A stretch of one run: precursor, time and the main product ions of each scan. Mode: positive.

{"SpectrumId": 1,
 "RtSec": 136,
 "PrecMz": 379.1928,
 "peaks": [[379.1932, 100], [361.1454, 66], [333.0297, 30], [315.0206, 24], [377.1453, 20], [297.0084, 15], [351.0551, 12], [361.0495, 9], [115.9605, 7], [225.0506, 7], [252.0654, 7], [275.0825, 7], [131.0871, 6], [138.0601, 6], [262.0702, 6], [264.0987, 6], [363.8540, 6], [205.1419, 5], [231.0309, 5], [299.1888, 5], [334.0341, 5], [218.0797, 5], [235.0542, 5], [253.0271, 5], [362.1499, 5], [168.0188, 5], [235.1264, 5], [361.0016, 5]]}

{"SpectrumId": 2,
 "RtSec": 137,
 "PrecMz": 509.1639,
 "peaks": [[509.1613, 100], [265.0963, 10], [331.1658, 9], [420.9283, 8], [247.1116, 8], [161.0633, 8], [210.1162, 8], [506.2167, 7], [349.2068, 7], [411.2548, 7], [269.1168, 6], [89.0590, 6], [165.0347, 6], [466.1995, 6], [237.0740, 6], [283.1180, 6], [453.2594, 6], [507.1335, 6], [327.2026, 5], [349.1740, 5], [423.0818, 5], [327.1336, 5], [356.0512, 5], [375.1941, 5], [349.0655, 5], [417.1668, 5], [221.0683, 5], [239.0928, 5]]}

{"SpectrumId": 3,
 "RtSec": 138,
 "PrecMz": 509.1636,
 "peaks": [[509.1656, 100], [239.0874, 9], [429.1737, 8], [112.1169, 6], [193.0559, 5], [368.1358, 5], [305.1594, 5], [360.0962, 5], [507.1424, 5], [195.1209, 5], [177.0574, 5], [483.5622, 4], [217.0972, 4], [326.1240, 4], [331.1664, 4], [409.1502, 4], [151.0630, 4], [465.1151, 4], [143.0270, 4], [151.0295, 4], [403.2343, 4], [351.1817, 4], [239.7895, 3], [311.0284, 3], [270.0964, 3], [394.1624, 3], [410.0390, 3], [283.1197, 3]]}

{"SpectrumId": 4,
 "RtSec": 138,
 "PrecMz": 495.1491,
 "peaks": [[495.1459, 100], [375.1958, 8], [493.1704, 5], [291.9070, 4], [269.0967, 4], [298.0955, 4], [448.4802, 4], [493.2403, 4], [397.1263, 3], [416.1867, 3], [434.5043, 3], [182.0568, 3], [133.0914, 3], [209.0359, 3], [343.0445, 3], [454.0594, 3], [127.0765, 3], [197.1107, 3], [429.4737, 3], [333.1681, 3], [355.0555, 3], [375.2419, 3], [251.1042, 3], [265.1053, 3], [321.0454, 3], [492.1325, 3], [78.0476, 2], [239.0902, 2]]}

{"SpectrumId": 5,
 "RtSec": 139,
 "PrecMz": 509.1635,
 "peaks": [[509.1626, 100], [429.1725, 33], [221.1276, 10], [241.0364, 9], [493.2580, 9], [206.8940, 9], [435.1326, 9], [159.9467, 8], [214.1058, 8], [507.2582, 8], [430.1744, 8], [449.2001, 8], [490.1952, 8], [355.0313, 7], [506.2485, 7], [233.1268, 7], [289.1152, 7], [398.9725, 7], [421.2012, 7], [495.2148, 7], [114.0938, 7], [198.9653, 6], [393.2205, 6], [415.1982, 6], [463.9987, 6], [239.0837, 6], [412.0032, 6], [507.1882, 5]]}

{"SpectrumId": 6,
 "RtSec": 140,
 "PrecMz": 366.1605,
 "peaks": [[364.1652, 100], [366.1607, 79], [202.0880, 10], [363.1998, 9], [348.1798, 9], [351.1610, 8], [356.8253, 8], [171.1437, 7], [207.0683, 7], [364.0849, 7], [214.0470, 7], [363.9627, 7], [233.0771, 7], [278.1234, 6], [306.1529, 6], [217.0989, 5], [251.1311, 5], [272.2175, 5], [347.1706, 5], [262.1429, 5], [284.1253, 5], [259.1194, 5], [334.1348, 5], [153.1066, 4], [215.0557, 4], [251.0746, 4], [295.1140, 4], [363.3159, 4]]}

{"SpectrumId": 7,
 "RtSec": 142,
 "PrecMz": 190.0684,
 "peaks": [[190.0677, 100], [161.0667, 29], [139.0516, 11], [168.0541, 7], [126.0448, 4], [146.0415, 3], [163.0282, 3], [145.0202, 2], [152.0596, 2], [135.0509, 2], [177.0442, 2], [148.0608, 2], [117.0354, 2], [113.0372, 1], [133.0215, 1], [187.0268, 1], [103.0453, 1], [155.0513, 1], [151.0313, 1], [81.9101, 1], [121.9719, 1], [125.8734, 1], [111.0219, 1], [170.0366, 1], [164.0361, 1], [181.0627, 1], [146.0025, 1], [162.0691, 1]]}

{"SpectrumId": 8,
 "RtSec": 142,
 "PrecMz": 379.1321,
 "peaks": [[377.1420, 100], [379.1330, 30], [319.1368, 20], [277.0974, 3], [233.0679, 3], [320.1382, 3]]}

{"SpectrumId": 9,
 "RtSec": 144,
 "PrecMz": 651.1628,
 "peaks": [[393.1066, 100], [394.1075, 19], [335.1023, 13], [203.0604, 6], [395.1007, 5], [393.0607, 5], [221.0707, 5], [189.0426, 4], [336.1040, 4], [291.1152, 3], [307.0856, 3], [277.0925, 3], [163.0284, 3], [397.1003, 2]]}

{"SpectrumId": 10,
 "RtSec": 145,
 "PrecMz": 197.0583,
 "peaks": [[197.0578, 100], [168.0553, 52], [139.0522, 14], [155.0484, 10], [146.0432, 6], [133.0179, 6], [133.0330, 6], [169.0555, 5], [148.0576, 4], [120.0271, 4], [119.8880, 4], [121.1031, 2], [111.0222, 2], [145.0234, 2], [91.0525, 2], [163.0344, 2], [98.0134, 2], [124.0280, 2], [89.0071, 2], [102.9465, 2], [98.9747, 2], [137.0157, 2], [117.0395, 1], [151.0099, 1], [180.0944, 1], [115.0038, 1], [128.9844, 1], [168.0906, 1]]}

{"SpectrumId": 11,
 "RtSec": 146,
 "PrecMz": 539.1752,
 "peaks": [[539.1743, 100], [419.2263, 12], [439.2453, 6], [345.0488, 5], [420.2316, 5], [239.0844, 5], [537.2612, 4], [457.0272, 4], [350.9574, 3], [403.8443, 3], [424.1295, 3], [490.8761, 3], [517.6785, 3], [208.0172, 3], [258.1096, 3], [480.0906, 3], [463.6893, 3], [407.9984, 3], [297.0070, 3], [303.1219, 2], [380.0819, 2], [437.2433, 2], [453.2013, 2], [229.9818, 2], [416.8737, 2], [140.0781, 2], [505.2324, 2], [142.9399, 2]]}

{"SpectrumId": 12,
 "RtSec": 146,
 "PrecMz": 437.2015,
 "peaks": [[437.1974, 100], [248.1221, 11], [379.1897, 9], [314.0812, 9], [421.2057, 7], [283.1436, 7], [94.0590, 7], [435.1890, 7], [173.0782, 6], [265.1854, 6], [383.3431, 6], [187.1109, 6], [349.1851, 6], [191.1077, 6], [309.1629, 6], [309.1905, 6], [319.0805, 6], [408.1412, 6], [133.0981, 5], [191.0848, 5], [249.0988, 5], [414.8050, 5], [332.0019, 5], [304.1558, 5], [399.0409, 5], [382.1307, 4], [290.0768, 4], [415.1962, 4]]}

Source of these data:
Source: Homo sapiens
Mass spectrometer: maXis impact HD
Extract: 90% ethanol-water
Material: stool (fecal swab)
Method: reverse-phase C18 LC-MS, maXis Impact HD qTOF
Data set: American Gut Phase 1 - Metabolomics
Keywords: human, stool, fecal, metabolome
